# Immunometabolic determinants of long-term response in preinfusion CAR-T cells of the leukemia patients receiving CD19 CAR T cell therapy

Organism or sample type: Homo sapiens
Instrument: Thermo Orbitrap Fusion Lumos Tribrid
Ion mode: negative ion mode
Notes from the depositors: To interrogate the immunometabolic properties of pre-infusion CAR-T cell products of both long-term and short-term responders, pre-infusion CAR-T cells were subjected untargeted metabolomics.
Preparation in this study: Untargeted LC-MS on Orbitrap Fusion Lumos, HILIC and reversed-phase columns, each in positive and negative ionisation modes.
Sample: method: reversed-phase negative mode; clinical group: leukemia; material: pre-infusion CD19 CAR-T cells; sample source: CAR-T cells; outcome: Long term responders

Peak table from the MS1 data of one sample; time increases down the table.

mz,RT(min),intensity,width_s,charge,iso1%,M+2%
541.0520,8.15,8.6e4,38,-,-,-
205.0091,8.15,8.3e4,6,-,-,-
437.0425,8.15,7.6e4,19,-,-,-
601.0140,8.15,7.1e4,3,-,-,-
387.0081,8.17,2.7e5,48,-,-,-
427.0212,8.17,2.6e5,56,-,-,-
386.9903,8.17,2.2e5,62,-,-,-
473.0247,8.17,2.0e5,50,-,-,-
487.0408,8.17,1.1e5,45,-,-,-
129.9366,8.17,8.0e4,20,-,-,-
827.5673,8.17,7.5e4,3,-,-,-
372.1439,8.17,6.8e4,4,-,-,-
449.0242,8.18,2.9e5,49,-,-,-
401.0232,8.18,2.3e5,46,-,-,-
311.1868,8.18,2.0e5,3,-,-,-
433.0299,8.18,1.8e5,45,-,-,-
380.9805,8.18,1.0e5,33,-,-,-
380.9991,8.19,2.8e5,57,-,-,-
356.9801,8.19,1.7e5,23,-,-,-
463.0403,8.19,1.6e5,47,-,-,-
368.9801,8.19,1.3e5,27,-,-,-
559.0416,8.19,1.3e5,40,-,-,-
885.5529,8.19,8.7e4,42,-,-,-
404.9811,8.19,8.1e4,6,-,-,-
118.9250,8.19,7.5e4,7,-,-,-
134.8949,8.19,7.4e4,4,-,-,-
471.0090,8.20,2.8e5,65,-,-,-
381.0172,8.20,2.4e5,48,-,-,-
320.9794,8.20,1.2e5,36,-,-,-
485.0434,8.20,1.1e5,12,-,-,-
416.9815,8.20,9.9e4,27,-,-,-
194.9250,8.20,7.4e4,15,-,-,-
591.0493,8.20,7.4e4,5,-,-,-
456.0184,8.20,7.3e4,5,-,-,-
467.0147,8.21,3.1e5,57,-,-,-
445.0122,8.21,2.9e5,55,-,-,-
340.9854,8.21,2.7e5,20,-,-,-
461.0057,8.21,2.6e5,56,-,-,-
451.0210,8.21,2.4e5,44,-,-,-
393.0175,8.21,2.3e5,67,-,-,-
360.9926,8.21,2.2e5,43,-,-,-
491.0346,8.21,1.7e5,50,-,-,-
445.0492,8.21,1.0e5,14,-,-,-
452.9992,8.22,2.9e5,41,-,-,-
464.9992,8.22,2.6e5,47,-,-,-
423.0272,8.22,1.5e5,46,-,-,-
453.0366,8.22,1.3e5,49,-,-,-
407.0333,8.22,1.2e5,62,-,-,-
587.0157,8.22,1.0e5,7,-,-,-
505.0508,8.22,9.8e4,20,-,-,-
388.9864,8.23,2.1e5,36,-,-,-
445.0316,8.23,1.6e5,86,-,-,-
495.0463,8.23,1.4e5,36,-,-,-
187.9423,8.23,7.6e4,6,-,-,-
513.0570,8.23,7.2e4,8,-,-,-
202.1152,8.23,2.5e5,8,-,-,-
352.9862,8.23,1.9e5,57,-,-,-
208.9837,8.23,7.8e4,4,-,-,-
435.0457,8.23,7.7e4,27,-,-,-
503.0157,8.24,2.6e5,57,-,-,-
404.9990,8.24,2.6e5,47,-,-,-
493.0308,8.24,2.1e5,46,-,-,-
444.9932,8.24,2.0e5,44,-,-,-
511.0410,8.24,1.9e5,49,-,-,-
377.0237,8.24,1.9e5,58,-,-,-
375.0264,8.24,1.5e5,66,-,-,-
441.0372,8.24,1.3e5,44,-,-,-
581.0452,8.24,9.0e4,10,-,-,-
557.0450,8.24,8.4e4,3,-,-,-
349.0293,8.24,8.2e4,4,-,-,-
827.5666,8.24,7.2e4,4,-,-,-
655.1500,8.26,2.5e5,2,-,-,-
202.4766,8.26,2.4e5,4,-,-,-
465.0557,8.26,1.3e5,47,-,-,-
395.0333,8.26,1.2e5,79,-,-,-
474.9836,8.26,8.5e4,16,-,-,-
174.9566,8.26,7.8e4,6,-,-,-
419.0143,8.27,3.3e5,29,-,-,-
202.1120,8.27,3.1e5,9,-,-,-
411.0083,8.27,2.9e5,61,-,-,-
282.9818,8.27,1.9e5,5,-,-,-
480.9933,8.27,1.7e5,56,-,-,-
465.0370,8.27,1.0e5,69,-,-,-
265.0102,8.27,8.3e4,4,-,-,-
432.9931,8.28,2.8e5,44,-,-,-
495.0091,8.28,2.3e5,59,-,-,-
499.0412,8.28,1.6e5,47,-,-,-
448.9872,8.28,1.6e5,45,-,-,-
477.0380,8.28,1.5e5,88,-,-,-
449.0436,8.28,1.5e5,42,-,-,-
481.0503,8.28,1.1e5,50,-,-,-
261.0160,8.28,8.0e4,4,-,-,-
248.9604,8.28,7.9e4,6,-,-,-
439.0206,8.29,2.9e5,44,-,-,-
485.0252,8.29,2.4e5,65,-,-,-
491.0152,8.29,2.4e5,43,-,-,-
517.0316,8.29,2.3e5,47,-,-,-
471.0275,8.29,1.8e5,44,-,-,-
553.0129,8.29,1.5e5,51,-,-,-
521.0446,8.29,1.0e5,53,-,-,-
215.1661,8.29,9.2e4,4,-,-,-
332.9789,8.29,8.6e4,13,-,-,-
118.9257,8.29,8.5e4,11,-,-,-
631.0438,8.29,8.1e4,8,-,-,-
559.0027,8.29,7.9e4,6,-,-,-
557.0634,8.29,7.1e4,9,-,-,-
459.0279,8.30,2.0e5,57,-,-,-
621.0395,8.30,9.0e4,13,-,-,-
437.0051,8.32,2.9e5,39,-,-,-
479.0152,8.32,2.8e5,50,-,-,-
509.0249,8.32,2.3e5,42,-,-,-
461.0247,8.32,2.1e5,50,-,-,-
476.9994,8.32,2.0e5,48,-,-,-
470.9896,8.32,1.8e5,31,-,-,-
187.9422,8.32,9.4e4,6,-,-,-
425.0424,8.32,8.6e4,12,-,-,-
286.9767,8.32,7.7e4,7,-,-,-
440.9990,8.33,3.3e5,73,-,-,-
465.0184,8.33,3.2e5,71,-,-,-
431.0151,8.33,3.1e5,72,-,-,-
416.9993,8.33,3.0e5,56,-,-,-
499.0213,8.33,2.3e5,52,-,-,-
489.0184,8.33,2.3e5,46,-,-,-
412.9870,8.33,1.9e5,41,-,-,-
410.9901,8.33,1.8e5,46,-,-,-
543.0476,8.33,1.5e5,46,-,-,-
523.0413,8.33,1.5e5,33,-,-,-
555.0288,8.33,1.3e5,48,-,-,-
571.0413,8.33,1.2e5,52,-,-,-
569.0060,8.33,7.8e4,6,-,-,-
134.8949,8.33,7.7e4,4,-,-,-
111.0202,8.33,7.5e4,13,-,-,-
497.0058,8.34,2.5e5,36,-,-,-
456.9933,8.34,2.1e5,50,-,-,-
376.9862,8.34,2.0e5,37,-,-,-
475.0400,8.34,1.3e5,45,-,-,-
328.9047,8.34,7.2e4,4,-,-,-
589.0323,8.35,1.2e5,50,-,-,-
507.0466,8.35,8.3e4,19,-,-,-
633.0392,8.35,7.2e4,5,-,-,-
428.9811,8.36,9.2e4,11,-,-,-
437.0419,8.36,7.2e4,4,-,-,-
449.0059,8.37,3.0e5,71,-,-,-
439.0027,8.37,2.9e5,56,-,-,-
469.0117,8.37,2.7e5,41,-,-,-
443.0150,8.37,2.6e5,65,-,-,-
459.0091,8.37,2.5e5,45,-,-,-
477.0184,8.37,2.5e5,56,-,-,-
547.0220,8.37,2.4e5,56,-,-,-
481.0126,8.37,2.3e5,71,-,-,-
468.9930,8.37,2.2e5,57,-,-,-
512.9993,8.37,1.7e5,49,-,-,-
503.0346,8.37,1.5e5,40,-,-,-
414.9842,8.37,1.2e5,50,-,-,-
439.0395,8.37,1.1e5,59,-,-,-
509.0443,8.37,1.0e5,85,-,-,-
415.0388,8.37,1.0e5,11,-,-,-
635.0155,8.37,9.9e4,6,-,-,-
344.9800,8.37,8.6e4,15,-,-,-
218.9886,8.37,8.5e4,6,-,-,-
518.9900,8.37,7.2e4,6,-,-,-
447.0086,8.38,3.2e5,52,-,-,-
418.9966,8.38,3.0e5,71,-,-,-
808.3135,8.38,2.9e5,26,-,-,-
457.0118,8.38,2.7e5,41,-,-,-
517.0117,8.38,2.3e5,49,-,-,-
202.0390,8.38,2.2e5,3,-,-,-
545.0062,8.38,1.9e5,44,-,-,-
483.0277,8.38,1.8e5,44,-,-,-
527.0527,8.38,1.3e5,33,-,-,-
493.0505,8.38,1.3e5,62,-,-,-
402.9839,8.38,1.1e5,63,-,-,-
242.9875,8.38,9.3e4,8,-,-,-
285.2077,8.38,2.4e5,3,-,-,-
501.0187,8.38,1.8e5,41,-,-,-
483.0091,8.39,3.3e5,76,-,-,-
408.9926,8.39,2.9e5,51,-,-,-
396.9924,8.39,2.7e5,50,-,-,-
511.0212,8.39,2.5e5,46,-,-,-
514.9962,8.39,2.2e5,23,-,-,-
527.0154,8.39,2.2e5,49,-,-,-
471.0469,8.39,9.2e4,49,-,-,-
483.0464,8.40,2.1e5,48,-,-,-
513.0566,8.40,8.1e4,12,-,-,-
488.9994,8.41,2.4e5,48,-,-,-
442.9963,8.41,2.0e5,47,-,-,-
146.9237,8.41,1.2e5,91,-,-,-
241.0108,8.41,1.1e5,4,-,-,-
565.0313,8.41,9.1e4,6,-,-,-
328.9048,8.41,8.2e4,5,-,-,-
553.0506,8.41,7.2e4,9,-,-,-
485.0054,8.42,3.0e5,45,-,-,-
497.0251,8.42,2.7e5,71,-,-,-
463.0028,8.42,2.5e5,60,-,-,-
531.0277,8.42,2.2e5,48,-,-,-
481.0306,8.42,2.2e5,47,-,-,-
509.0056,8.42,2.0e5,48,-,-,-
173.9264,8.42,1.2e5,85,-,-,-
525.0565,8.42,1.2e5,48,-,-,-
745.5540,8.42,1.1e5,29,-,-,-
